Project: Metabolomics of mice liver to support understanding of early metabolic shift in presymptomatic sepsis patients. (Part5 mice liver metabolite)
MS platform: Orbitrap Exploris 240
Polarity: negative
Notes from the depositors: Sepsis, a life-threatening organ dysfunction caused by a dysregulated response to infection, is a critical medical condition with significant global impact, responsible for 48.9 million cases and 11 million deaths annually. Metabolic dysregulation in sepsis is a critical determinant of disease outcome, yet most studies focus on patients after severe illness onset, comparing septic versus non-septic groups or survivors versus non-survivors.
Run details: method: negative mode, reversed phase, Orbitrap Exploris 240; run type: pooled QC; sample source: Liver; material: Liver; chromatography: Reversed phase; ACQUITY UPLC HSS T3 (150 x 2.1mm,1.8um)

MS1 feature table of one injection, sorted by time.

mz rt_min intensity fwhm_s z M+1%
576.863 11.94 5.9e4 46 - -
507.876 11.94 4.5e4 44 - -
171.947 11.94 4.3e4 7 - -
284.878 11.94 4.0e4 6 - -
83.931 11.94 4.0e4 23 - -
155.897 11.95 4.9e4 181 - -
231.871 11.95 4.2e4 38 - -
162.934 11.95 3.9e4 9 - -
407.879 11.95 3.8e4 20 - -
191.932 11.96 4.9e4 95 - -
175.961 11.96 4.6e4 12 - -
251.938 11.96 3.8e4 27 - -
223.901 11.98 1.0e5 14 - -
102.934 11.98 7.2e4 10 - -
327.831 11.98 5.1e4 38 - -
166.994 11.98 4.1e4 94 - -
262.858 11.98 3.9e4 40 - -
174.865 11.99 4.1e4 16 - -
538.801 12.00 3.5e4 31 - -
173.876 12.00 3.5e4 16 - -
519.778 12.01 4.2e4 65 - -
104.929 12.01 4.2e4 202 - -
193.840 12.03 3.8e4 9 - -
356.130 12.04 3.6e4 5 - -
390.872 12.05 3.9e4 4 - -
176.949 12.05 3.6e4 7 - -
219.951 12.06 1.0e5 38 - -
330.899 12.06 4.7e4 9 - -
102.934 12.07 7.3e4 13 - -
308.864 12.08 4.0e4 50 - -
417.849 12.08 3.6e4 9 - -
200.859 12.09 7.0e4 4 - -
530.792 12.09 4.0e4 9 - -
186.853 12.09 3.7e4 10 - -
171.947 12.09 3.6e4 8 - -
256.867 12.10 4.1e4 33 - -
263.866 12.11 4.3e4 97 - -
256.921 12.11 3.8e4 13 - -
673.743 12.12 4.0e4 22 - -
348.839 12.14 3.6e4 58 - -
606.039 12.17 4.0e4 5 - -
136.872 12.17 3.7e4 7 - -
204.897 12.17 3.5e4 12 - -
372.900 12.19 4.2e4 12 - -
158.939 12.19 4.0e4 47 - -
299.824 12.19 3.8e4 10 - -
793.690 12.19 3.5e4 22 - -
349.903 12.20 4.4e4 107 - -
496.790 12.20 4.0e4 5 - -
223.901 12.22 1.1e5 14 - -
557.871 12.22 3.7e4 3 - -
330.899 12.24 3.9e4 29 - -
266.896 12.24 3.8e4 24 - -
594.838 12.24 3.6e4 37 - -
285.853 12.26 4.3e4 22 - -
556.816 12.27 4.1e4 154 - -
208.977 12.27 3.9e4 19 - -
134.895 12.28 1.0e5 3 - -
223.901 12.28 1.0e5 9 - -
200.859 12.28 6.5e4 3 - -
297.925 12.28 4.6e4 16 - -
235.827 12.28 4.4e4 7 - -
124.891 12.28 4.2e4 7 - -
83.931 12.28 4.0e4 20 - -
550.799 12.28 3.7e4 8 - -
157.863 12.30 3.9e4 26 - -
147.942 12.30 3.7e4 25 - -
175.942 12.32 4.7e4 267 - -
178.904 12.32 4.1e4 34 - -
748.724 12.32 3.9e4 13 - -
530.792 12.32 3.6e4 10 - -
667.704 12.33 3.8e4 8 - -
673.742 12.33 3.6e4 20 - -
102.934 12.34 6.1e4 7 - -
158.893 12.34 4.3e4 57 - -
212.921 12.34 4.3e4 24 - -
468.816 12.34 3.7e4 16 - -
426.828 12.34 3.5e4 11 - -
219.950 12.35 8.3e4 5 - -
358.841 12.37 4.7e4 44 - -
309.857 12.37 4.3e4 71 - -
342.854 12.37 3.9e4 57 - -
218.952 12.37 3.6e4 11 - -
624.707 12.38 3.6e4 37 - -
319.890 12.38 3.5e4 32 - -
276.874 12.39 4.2e4 75 - -
121.923 12.39 4.0e4 46 - -
159.008 12.39 3.8e4 5 - -
557.871 12.40 3.6e4 14 - -
464.163 12.41 5.0e4 9 - -
474.192 12.42 4.4e4 25 - -
474.781 12.42 4.2e4 138 - -
302.874 12.44 4.9e4 20 - -
171.947 12.44 3.5e4 5 - -
174.926 12.45 3.6e4 19 - -
209.919 12.46 4.2e4 7 - -
325.906 12.46 4.1e4 52 - -
276.896 12.46 3.5e4 7 - -
182.902 12.48 3.8e4 46 - -
468.816 12.49 4.2e4 14 - -
